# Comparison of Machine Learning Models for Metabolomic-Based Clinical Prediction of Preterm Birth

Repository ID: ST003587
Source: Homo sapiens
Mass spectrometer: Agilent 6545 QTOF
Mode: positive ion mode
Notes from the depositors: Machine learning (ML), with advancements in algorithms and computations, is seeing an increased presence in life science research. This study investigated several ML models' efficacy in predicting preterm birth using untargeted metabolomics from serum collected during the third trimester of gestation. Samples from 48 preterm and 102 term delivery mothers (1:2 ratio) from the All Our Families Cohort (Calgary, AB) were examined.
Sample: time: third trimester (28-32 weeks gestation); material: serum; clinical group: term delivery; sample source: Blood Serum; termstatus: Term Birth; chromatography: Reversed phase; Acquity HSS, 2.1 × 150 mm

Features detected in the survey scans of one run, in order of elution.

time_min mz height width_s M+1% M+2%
7.14 711.448 6.8e2 10 - -
7.15 341.193 1.3e3 6 18 -
7.16 411.245 1.3e3 9 42 -
7.16 423.198 8.5e2 4 - -
7.16 269.136 7.4e2 7 - -
7.16 145.065 7.6e2 5 - -
7.16 121.528 4.1e2 3 - -
7.16 755.474 4.0e2 10 - -
7.17 163.075 2.0e3 5 - -
7.17 270.205 7.5e2 3 - -
7.17 292.188 6.5e2 4 - -
7.17 142.042 6.3e2 3 - -
7.17 91.007 5.1e2 67 - -
7.17 117.069 4.9e2 4 - -
7.17 185.057 4.4e2 3 - -
7.17 389.233 1.2e3 8 42 -
7.17 255.156 4.2e2 8 - -
7.18 433.259 1.3e3 9 39 -
7.18 319.148 2.6e3 3 13 -
7.18 320.182 9.2e2 3 - -
7.18 227.059 4.9e2 3 - -
7.19 157.070 1.6e3 3 - -
7.19 158.154 1.3e3 4 - -
7.19 185.570 5.2e2 3 - -
7.19 571.343 4.9e2 2 - -
7.19 243.135 4.7e2 4 - -
7.19 373.219 1.6e3 6 19 -
7.19 313.133 1.1e3 3 - -
7.19 301.198 6.0e2 10 - -
7.19 359.137 5.3e2 3 - -
7.19 477.786 4.2e2 9 - -
7.20 455.271 1.1e3 10 51 -
7.20 329.103 5.9e2 3 - -
7.21 648.334 6.5e2 4 - -
7.21 626.352 1.2e3 3 34 -
7.21 321.166 8.7e2 6 - -
7.21 499.297 7.7e2 9 60 -
7.21 332.653 5.4e2 3 - -
7.22 477.284 1.1e3 7 - -
7.22 285.166 7.4e2 7 - -
7.22 521.312 5.9e2 10 - -
7.22 353.193 5.2e2 5 - -
7.22 543.323 4.8e2 7 - -
7.23 488.299 4.2e2 3 - -
7.24 217.120 1.6e3 4 - -
7.24 266.145 4.9e2 4 - -
7.24 134.118 4.1e2 40 - -
7.25 263.124 2.0e3 5 - -
7.25 339.177 5.2e2 6 - -
7.25 319.083 4.3e2 2 - -
7.26 188.000 2.1e3 4 - -
7.26 131.001 2.0e3 4 - -
7.26 219.159 1.8e3 4 - -
7.26 313.097 9.5e2 4 - -
7.26 170.083 8.2e2 4 - -
7.26 478.351 6.5e2 4 - -
7.26 109.101 6.4e2 4 - -
7.27 127.111 2.0e3 4 - -
7.27 320.100 1.3e3 4 - -
7.27 291.156 1.2e3 9 - -
7.27 172.028 9.7e2 4 - -
7.27 150.072 9.6e2 4 - -
7.27 347.208 8.2e2 2 45 -
7.27 246.119 6.7e2 3 - -
7.27 521.263 4.3e2 1 - -
7.27 195.138 4.1e2 7 - -
7.27 241.141 2.4e3 5 - -
7.27 327.140 1.3e3 6 - -
7.27 57.069 8.1e2 4 - -
7.27 345.224 7.6e2 8 - -
7.27 175.080 4.8e2 3 - -
7.28 309.166 1.4e3 11 - -
7.28 209.114 1.0e3 5 - -
7.28 565.336 4.4e2 6 - -
7.28 255.114 6.2e2 3 - -
7.29 445.276 1.2e3 7 23 -
7.29 335.182 4.8e2 13 - -
7.30 389.249 1.3e3 10 - -
7.31 219.173 4.0e2 3 - -
7.32 239.163 3.9e2 7 - -
7.32 433.275 1.0e3 9 - -
7.32 186.956 8.4e2 85 - -
7.33 477.300 6.4e2 9 - -
7.33 123.080 6.2e2 9 - -
7.33 160.957 5.0e2 56 - -
7.34 378.151 4.6e2 3 - -
7.34 351.177 1.6e3 4 18 -
7.35 185.154 9.4e2 3 - -
7.35 167.143 9.3e2 5 - -
7.35 337.198 5.4e2 9 - -
7.35 275.124 5.0e2 6 - -
7.35 123.116 4.6e2 8 - -
7.35 255.156 9.6e2 4 - -
7.35 521.327 5.3e2 9 - -
7.35 159.554 5.0e2 4 - -
7.35 279.192 4.8e2 16 - -
7.35 156.578 4.0e2 3 - -
7.36 163.075 1.6e3 4 - -
7.36 105.033 6.3e2 3 - -
7.37 249.109 1.9e3 4 - -
7.37 239.127 1.9e3 4 - -
7.37 355.210 7.1e2 3 - -
7.37 221.161 4.1e2 3 - -
7.37 271.050 1.6e3 4 - -
7.37 84.959 1.5e3 89 - -
7.37 267.078 9.1e2 3 - -
7.37 323.079 5.4e2 3 - -
7.37 100.112 4.0e2 26 - -
7.37 177.007 3.9e2 8 - -
7.38 226.052 2.2e3 3 - -
7.38 210.080 1.8e3 3 - -
7.38 243.055 1.5e3 4 - -
7.38 169.053 1.3e3 4 - -
7.38 390.249 8.7e2 4 - -
7.38 215.059 6.8e2 3 - -
7.38 90.976 6.8e2 3 - -
7.38 259.129 5.9e2 5 - -
7.38 340.179 5.5e2 2 - -
7.38 175.071 5.2e2 1 - -
7.38 256.085 5.0e2 2 - -
7.38 199.180 5.0e2 3 - -
7.38 267.193 4.6e2 4 - -
7.38 269.079 4.6e2 3 - -
7.38 245.050 4.1e2 3 - -
7.38 273.146 4.0e2 3 - -
7.38 355.143 2.2e3 3 22 -
7.38 205.143 8.8e2 3 - -
7.38 142.976 6.6e2 81 - -
7.38 220.934 5.5e2 2 - -
7.39 216.097 1.3e3 3 - -
7.39 267.156 7.4e2 13 - -
7.39 158.154 6.2e2 4 - -
7.39 296.255 9.1e2 3 - -
7.39 218.115 4.9e2 3 - -
7.40 87.044 5.9e2 4 - -
7.40 278.172 6.4e2 3 - -
7.40 387.204 6.0e2 2 - -
7.41 402.169 8.5e2 2 41 -
7.42 307.098 1.2e3 3 - -
7.42 332.182 7.9e2 4 - -
7.42 367.172 5.9e2 10 - -
7.42 129.057 5.5e2 8 - -
7.42 150.072 2.6e3 7 18 -
7.42 318.075 1.6e3 7 - -
7.42 299.146 1.0e3 6 - -
7.43 263.123 1.8e3 6 18 -
7.43 512.203 7.3e2 4 - -
7.43 301.284 5.4e2 4 - -
7.43 361.069 4.3e2 3 - -
7.43 605.356 4.2e2 3 - -
7.43 293.083 3.9e2 7 - -
7.43 459.292 2.5e3 3 21 -
7.43 355.194 2.3e3 3 43 -
7.43 319.083 2.1e3 4 - -
7.43 339.218 1.7e3 3 46 -
7.43 461.268 1.6e3 3 - -
7.43 230.248 1.2e3 5 - -
7.43 388.088 8.0e2 4 - -
7.43 247.620 6.7e2 3 - -
7.43 145.122 4.4e2 3 - -
7.43 156.051 3.9e2 4 - -
7.43 357.191 3.9e2 3 - -
7.44 247.122 2.2e3 3 - -
7.44 365.125 2.0e3 3 - -
7.44 275.117 2.0e3 4 - -
7.44 57.069 1.8e3 6 - -
7.44 230.144 1.4e3 4 47 -
7.44 109.101 1.3e3 7 - -
7.44 481.274 1.3e3 3 20 -
7.44 257.107 8.8e2 6 - -
7.44 374.167 8.7e2 4 - -
7.44 356.195 8.7e2 3 - -
7.44 248.117 8.4e2 4 - -
7.44 475.256 8.3e2 3 - -
7.44 325.092 8.3e2 4 - -
7.44 245.621 8.1e2 3 - -
7.44 183.069 7.3e2 4 - -
7.44 482.739 5.9e2 3 66 -
7.44 456.283 4.9e2 3 - -
7.44 191.996 4.3e2 5 - -
7.44 381.650 4.1e2 2 - -
7.44 365.193 3.9e2 9 - -
7.44 371.098 1.7e3 4 17 -
7.44 349.204 1.4e3 3 30 -
7.44 240.129 1.4e3 4 26 -
7.44 190.000 1.0e3 5 - -
7.44 107.966 9.5e2 5 - -
7.44 369.188 8.1e2 8 - -
7.44 366.182 7.6e2 3 - -
7.44 178.069 6.7e2 5 - -
7.44 373.664 6.0e2 4 - -
7.44 276.157 6.0e2 4 - -
7.44 237.110 5.9e2 6 - -
7.44 223.048 5.3e2 3 - -
7.44 170.585 5.0e2 4 - -
7.44 589.249 4.5e2 3 - -
7.44 321.083 4.4e2 4 - -
7.44 287.131 4.2e2 5 - -
7.45 313.097 8.6e2 7 - -
7.45 349.157 8.0e2 5 - -
7.45 364.117 7.3e2 4 - -
7.45 112.991 6.5e2 6 - -
7.45 378.059 4.6e2 6 - -
7.45 172.028 1.7e3 7 - -
7.45 353.193 5.4e2 13 - -
7.45 88.932 5.4e2 122 - -
7.46 279.156 1.2e3 10 - -
7.46 325.162 5.1e2 17 - -
7.46 189.003 4.2e2 4 - -
7.46 170.083 2.1e3 6 - -
7.47 293.172 2.2e3 9 17 -
7.47 245.115 2.1e3 3 - -
7.47 141.582 4.3e2 5 - -
7.48 281.135 2.3e3 4 18 -
7.48 290.268 1.5e3 3 - -
7.48 385.182 7.6e2 7 - -
7.49 249.146 1.4e3 12 - -
7.49 175.080 1.0e3 7 - -
7.49 261.145 6.8e2 10 - -
7.49 259.128 7.6e2 4 - -
7.49 282.114 7.1e2 2 - -
7.50 293.136 2.6e3 5 18 -
7.50 307.151 8.9e2 14 - -
7.50 371.202 4.6e2 5 - -
7.50 315.177 4.6e2 4 - -
7.51 277.141 1.5e3 6 - -
7.51 311.146 9.4e2 5 - -
7.51 151.148 4.2e2 3 - -
7.51 247.129 1.2e3 6 - -
7.52 211.130 1.3e3 4 - -
7.52 223.169 5.1e2 6 - -
7.53 217.120 1.1e3 4 - -
7.53 295.187 1.6e3 4 - -
7.53 243.158 4.0e2 4 - -
7.54 506.305 9.5e2 10 51 -
7.54 572.344 5.5e2 10 - -
7.54 528.820 4.3e2 10 - -
7.55 205.120 4.0e2 10 - -
7.55 337.162 8.8e2 4 - -
7.56 295.151 1.2e3 8 - -
7.56 484.292 1.1e3 9 55 -
7.56 725.463 5.4e2 9 - -
7.56 184.169 5.0e2 6 - -
7.56 208.139 4.5e2 5 - -
7.56 374.227 5.8e2 10 - -
7.56 367.210 5.5e2 6 - -
7.57 462.279 1.2e3 11 - -
7.57 393.187 5.0e2 5 - -
7.58 440.266 1.3e3 10 51 -
7.58 272.258 5.1e2 5 - -
7.59 418.253 1.3e3 10 44 -
7.59 681.437 6.2e2 10 - -
7.59 550.331 6.1e2 10 - -
7.59 259.093 1.1e3 4 - -
7.59 462.781 5.8e2 11 - -
7.59 329.156 5.3e2 5 - -
7.60 221.151 4.1e2 8 - -
7.60 396.240 1.1e3 9 37 -
7.61 302.214 1.0e3 4 - -
7.61 593.385 4.5e2 13 - -
7.61 528.318 7.2e2 10 - -
7.62 239.126 5.5e2 9 - -
7.62 637.411 5.3e2 10 - -
7.62 239.162 4.9e2 5 - -
7.62 132.004 1.3e3 89 - -
7.62 311.182 8.2e2 5 - -
7.63 275.125 4.6e2 6 - -
7.65 500.378 5.2e2 8 - -
7.66 147.031 7.1e2 117 - -
7.66 133.558 4.6e2 3 - -
7.66 385.182 4.1e2 5 - -
7.67 221.115 1.1e3 4 - -
7.67 549.356 5.8e2 10 - -
7.67 88.509 5.5e2 49 - -
7.67 249.109 4.6e2 4 - -
7.68 225.128 7.4e2 7 - -
7.69 315.215 1.1e3 7 - -
7.69 548.339 9.7e2 6 - -
7.69 219.135 7.9e2 7 - -
7.71 206.118 1.0e3 4 - -
7.71 181.122 6.1e2 4 - -
7.71 229.198 4.8e2 8 - -
7.71 240.232 4.7e2 4 - -
7.71 343.294 1.6e3 4 21 -
7.71 203.104 1.0e3 4 - -
7.72 285.257 2.3e3 4 - -
7.72 268.188 1.4e3 8 - -
7.72 519.295 7.2e2 3 - -
7.72 253.141 2.6e3 4 14 -
7.72 231.062 8.6e2 4 - -
7.74 286.261 4.3e2 4 - -
7.75 287.172 6.7e2 3 - -
7.75 271.190 4.9e2 3 - -
7.76 213.128 7.3e2 5 - -
7.76 329.194 5.3e2 3 - -
7.76 180.101 5.6e2 4 - -
7.77 297.166 3.9e2 6 - -
7.77 223.167 5.0e2 4 - -
7.79 333.166 4.1e2 8 - -
7.80 316.188 6.8e2 4 - -
7.80 363.213 4.1e2 4 - -
7.81 281.172 1.1e3 11 - -
7.82 172.169 9.1e2 4 - -
7.83 208.065 4.1e2 3 - -
7.83 405.187 1.2e3 3 - -
7.83 255.191 4.3e2 2 - -
7.84 242.284 7.0e2 3 - -
7.85 128.951 1.6e3 131 - -
7.85 351.214 6.1e2 4 - -
7.85 122.964 4.1e2 25 - -
7.86 253.177 2.4e3 4 - -
7.86 180.136 1.8e3 4 - -
7.86 391.208 7.9e2 4 - -
7.86 483.255 3.9e2 2 - -
7.87 251.125 8.9e2 6 - -
7.87 431.260 1.2e3 6 - -
7.87 247.167 5.9e2 5 - -
7.87 109.101 4.9e2 5 - -
7.88 214.253 4.9e2 7 - -
7.88 601.365 4.8e2 10 - -
7.88 579.361 7.0e2 12 - -
7.88 535.828 4.6e2 10 - -
7.88 209.114 3.9e2 10 - -
7.89 413.136 1.1e3 10 - -
7.90 403.264 1.5e3 12 23 -
7.90 101.949 8.9e2 121 - -
7.90 340.284 5.2e2 5 - -
7.90 223.063 4.0e2 3 - -
7.90 337.162 6.4e2 4 - -
7.90 322.200 4.1e2 3 - -
7.91 491.311 1.4e3 11 - -
7.91 359.239 5.0e2 10 - -
7.92 557.339 8.1e2 9 54 -
7.92 623.388 4.4e2 11 - -
7.92 503.318 1.1e3 7 26 -
7.92 295.151 7.6e2 6 - -
7.93 447.288 1.5e3 12 21 -
7.93 535.336 1.0e3 12 - -
7.93 513.313 8.9e2 11 66 -
7.93 305.171 4.0e2 6 - -
7.94 84.959 1.6e3 133 - -
7.94 447.776 5.7e2 13 - -
7.95 315.213 6.5e2 5 - -
7.95 239.162 1.5e3 4 20 -
7.95 158.519 8.4e2 3 - -
7.95 295.187 6.1e2 15 - -
7.95 180.012 4.5e2 2 - -
7.96 258.534 1.3e3 3 36 -
7.96 238.021 1.3e3 3 38 -
7.96 150.016 1.1e3 4 - -
7.96 179.014 1.1e3 4 - -
7.96 180.963 6.5e2 4 - -
7.96 459.068 6.2e2 4 - -
7.96 150.513 5.8e2 3 - -
7.96 171.027 4.8e2 3 - -
7.96 157.501 4.7e2 3 - -
7.96 175.024 4.5e2 3 - -
7.96 469.287 1.1e3 10 - -
7.96 302.999 9.3e2 4 - -
7.96 129.001 5.9e2 4 - -
7.96 158.002 3.9e2 6 - -
7.97 219.048 1.4e3 4 - -
7.97 321.166 8.3e2 4 - -
7.97 236.073 5.3e2 5 - -
7.97 221.115 4.7e2 5 - -
7.97 339.177 4.6e2 11 - -
7.97 243.135 4.0e2 4 - -
7.98 162.039 5.5e2 4 - -
7.98 225.196 1.8e3 3 - -
7.98 303.156 1.5e3 4 - -
7.98 367.211 1.2e3 5 - -
7.98 292.188 9.3e2 3 - -
7.98 491.801 5.6e2 11 - -
7.99 385.221 1.7e3 3 22 -
7.99 425.261 8.4e2 11 - -
7.99 212.088 8.3e2 4 - -
7.99 247.178 6.6e2 3 - -
7.99 379.208 5.6e2 4 - -
8.00 172.169 1.8e3 4 - -
8.02 273.146 1.1e3 6 - -
8.02 335.182 8.2e2 8 - -
8.02 223.167 5.1e2 3 - -
8.03 469.789 5.3e2 11 - -
8.03 425.762 5.0e2 10 - -
8.03 255.159 4.4e2 5 - -
8.03 249.146 2.0e3 11 - -
8.03 251.162 6.6e2 6 - -
8.04 385.138 6.9e2 4 - -
8.04 265.104 5.4e2 3 - -
8.04 221.151 2.6e3 8 - -
8.06 247.130 1.3e3 4 - -
8.06 225.148 6.2e2 4 - -
8.06 311.182 3.9e2 6 - -
8.06 223.130 7.8e2 5 - -
8.06 160.957 6.5e2 117 - -
8.07 275.161 8.7e2 8 - -
8.07 297.166 1.7e3 3 - -
8.07 381.234 4.3e2 8 - -
8.08 209.153 5.5e2 7 - -
8.09 261.110 5.4e2 4 - -
